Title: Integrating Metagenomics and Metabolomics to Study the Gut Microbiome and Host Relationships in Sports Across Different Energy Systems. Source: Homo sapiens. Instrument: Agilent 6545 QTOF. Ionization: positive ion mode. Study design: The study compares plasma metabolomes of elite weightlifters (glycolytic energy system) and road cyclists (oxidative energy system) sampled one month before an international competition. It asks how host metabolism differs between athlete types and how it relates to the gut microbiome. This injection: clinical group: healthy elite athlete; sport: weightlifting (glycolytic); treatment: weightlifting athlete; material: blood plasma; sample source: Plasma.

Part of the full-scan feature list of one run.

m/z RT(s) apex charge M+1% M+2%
207.174 719 2.3e3 - - -
308.295 719 1.6e3 - - -
462.299 719 1.6e3 - - -
579.226 719 1.4e3 - - -
227.201 720 1.6e3 - - -
679.232 721 2.4e3 - - -
367.285 721 2.0e3 - - -
669.203 721 1.9e3 - - -
600.432 721 1.6e3 - - -
568.338 721 1.6e3 - - -
428.393 721 1.4e3 - - -
611.245 722 5.3e3 - - -
572.371 722 3.7e3 - - -
689.260 722 3.2e3 1 38 -
642.300 722 2.5e3 - - -
688.484 722 1.4e3 - - -
824.555 722 1.3e3 - - -
1054.689 723 8.0e3 - - -
1070.665 723 6.9e3 - - -
795.010 723 6.6e3 2 92 -
1087.668 723 5.9e3 - - -
485.265 723 5.9e3 - - -
578.276 723 5.6e3 1 44 39
644.263 723 4.1e3 1 47 41
125.000 723 4.0e3 - - -
867.358 723 3.8e3 1 49 -
590.331 723 3.6e3 1 34 53
1081.658 723 3.5e3 - - -
437.326 723 3.4e3 - - -
606.310 723 2.6e3 - - -
624.281 723 2.6e3 1 44 45
533.340 723 2.4e3 - - -
534.337 723 2.3e3 - - -
559.802 723 2.3e3 - - -
639.432 723 2.0e3 - - -
831.334 723 1.8e3 1 71 -
889.340 723 1.7e3 - - -
577.277 723 1.7e3 - - -
546.402 723 1.5e3 - - -
614.250 723 1.5e3 - - -
593.279 723 1.3e3 - - -
564.325 724 8.1e3 1 30 28
550.316 724 6.2e3 2 64 -
548.814 724 5.2e3 2 84 -
541.329 724 3.2e3 - - -
605.277 724 3.2e3 1 41 -
617.278 724 3.0e3 - - -
796.525 724 2.6e3 1 37 -
576.276 724 2.5e3 - - -
258.111 724 2.0e3 - - -
714.342 724 1.8e3 - - -
561.352 724 1.8e3 - - -
581.275 724 1.8e3 - - -
604.271 724 1.8e3 - - -
596.373 724 1.6e3 - - -
809.352 724 1.3e3 - - -
1001.695 725 7.7e3 1 47 -
545.386 725 3.9e3 - - -
632.312 725 2.9e3 1 35 46
627.261 725 2.3e3 - - -
612.249 725 2.0e3 - - -
689.560 725 1.8e3 - - -
822.538 725 1.2e3 - - -
502.328 726 8.0e3 1 33 -
105.034 726 4.4e3 - - -
660.307 726 4.0e3 - - -
277.180 726 3.2e3 - - -
613.244 726 1.9e3 - - -
644.459 726 1.5e3 - - -
102.947 726 1.3e3 - - -
671.201 726 1.2e3 - - -
140.951 726 1.2e3 - - -
643.236 726 1.2e3 - - -
556.406 726 1.2e3 - - -
365.137 727 3.3e3 - - -
417.337 727 2.6e3 - - -
262.144 727 1.2e3 - - -
433.179 729 1.6e3 - - -
119.087 730 2.3e3 - - -
325.144 730 2.0e3 - - -
392.314 730 1.2e3 - - -
530.325 731 3.4e3 - - -
163.075 732 5.3e3 - - -
299.162 732 5.1e3 - - -
421.233 732 3.5e3 - - -
548.372 733 6.4e3 1 28 -
76.944 733 1.3e3 - - -
522.399 734 8.4e3 - - -
568.429 734 2.7e3 - - -
588.415 735 1.2e3 - - -
532.339 736 3.9e3 1 37 -
416.375 736 2.1e3 - - -
225.185 736 1.7e3 - - -
634.453 736 1.6e3 - - -
225.131 736 1.3e3 - - -
452.375 738 6.3e3 1 25 -
780.591 738 1.3e3 - - -
98.951 738 1.2e3 - - -
358.369 739 3.6e3 1 32 -
458.350 739 1.9e3 - - -
98.972 739 1.4e3 - - -
338.362 739 1.2e3 - - -
385.379 740 2.0e3 - - -
505.389 740 1.2e3 - - -
309.327 741 7.4e3 - - -
468.309 741 1.9e3 - - -
395.277 741 1.6e3 - - -
219.174 741 1.6e3 - - -
87.936 741 1.2e3 - - -
440.412 742 3.0e3 - - -
323.165 742 2.2e3 - - -
55.055 742 2.1e3 - - -
324.327 742 1.7e3 - - -
787.658 742 1.6e3 1 59 -
449.362 742 1.6e3 - - -
371.163 742 1.2e3 - - -
505.351 742 1.2e3 - - -
115.964 742 1.2e3 - - -
111.044 743 7.8e3 - - -
281.173 743 7.7e3 - - -
369.385 743 4.6e3 1 24 -
83.049 743 3.7e3 - - -
129.055 743 3.2e3 - - -
544.387 743 2.6e3 2 36 -
324.362 743 2.6e3 - - -
185.117 743 2.0e3 - - -
464.314 744 3.6e3 1 33 -
121.064 744 2.6e3 - - -
277.217 744 1.3e3 - - -
506.325 744 1.2e3 - - -
67.998 744 1.2e3 - - -
530.358 745 3.4e3 1 38 -
522.876 745 3.0e3 2 36 -
465.171 745 1.3e3 - - -
395.240 745 1.3e3 - - -
532.339 746 8.4e3 - - -
271.264 746 3.5e3 - - -
532.382 746 1.2e3 - - -
223.064 746 6.6e3 - - -
500.362 746 4.2e3 2 71 -
104.107 746 4.0e3 - - -
491.848 746 2.8e3 2 52 -
355.069 746 2.4e3 - - -
478.347 747 6.2e3 2 50 -
259.112 747 3.3e3 - - -
570.354 747 2.8e3 1 28 -
862.511 747 1.2e3 - - -
506.361 748 8.4e3 1 30 -
469.835 748 4.1e3 2 38 -
271.320 748 2.0e3 - - -
114.091 748 1.2e3 - - -
456.335 749 4.3e3 2 52 -
447.822 749 3.6e3 2 50 -
894.637 749 1.7e3 - - -
122.054 749 1.4e3 - - -
434.322 750 2.0e3 - - -
850.611 751 4.8e3 1 31 -
425.809 751 4.1e3 2 35 -
548.334 751 3.5e3 - - -
149.059 751 2.6e3 - - -
421.225 751 2.3e3 - - -
339.196 751 1.3e3 - - -
608.383 751 1.2e3 - - -
371.102 752 7.5e3 - - -
355.070 752 7.4e3 1 38 -
411.094 752 5.1e3 - - -
279.233 752 3.4e3 - - -
324.363 752 3.4e3 1 33 -
273.186 752 2.9e3 - - -
319.285 752 2.9e3 - - -
459.180 752 2.0e3 1 39 -
341.267 752 1.9e3 - - -
297.083 753 7.4e3 - - -
207.033 753 4.6e3 - - -
282.052 753 3.3e3 - - -
372.102 753 3.3e3 - - -
443.205 753 2.6e3 - - -
209.012 753 2.3e3 - - -
327.196 753 2.2e3 - - -
283.050 753 1.8e3 - - -
85.945 754 1.9e3 - - -
177.128 755 1.3e3 - - -
139.003 756 7.8e3 - - -
399.179 756 2.6e3 - - -
118.967 756 1.6e3 - - -
494.361 757 8.3e3 - - -
93.034 757 8.0e3 - - -
360.364 757 7.5e3 - - -
598.387 757 7.1e3 - - -
121.040 757 7.1e3 - - -
689.560 757 5.7e3 1 57 -
813.682 757 5.5e3 1 47 -
590.384 757 5.3e3 1 36 -
732.554 757 3.7e3 1 55 -
832.585 757 3.6e3 - - -
497.344 757 3.5e3 - - -
68.997 757 2.9e3 - - -
790.574 757 2.7e3 - - -
715.576 757 2.5e3 1 65 -
730.541 757 1.9e3 - - -
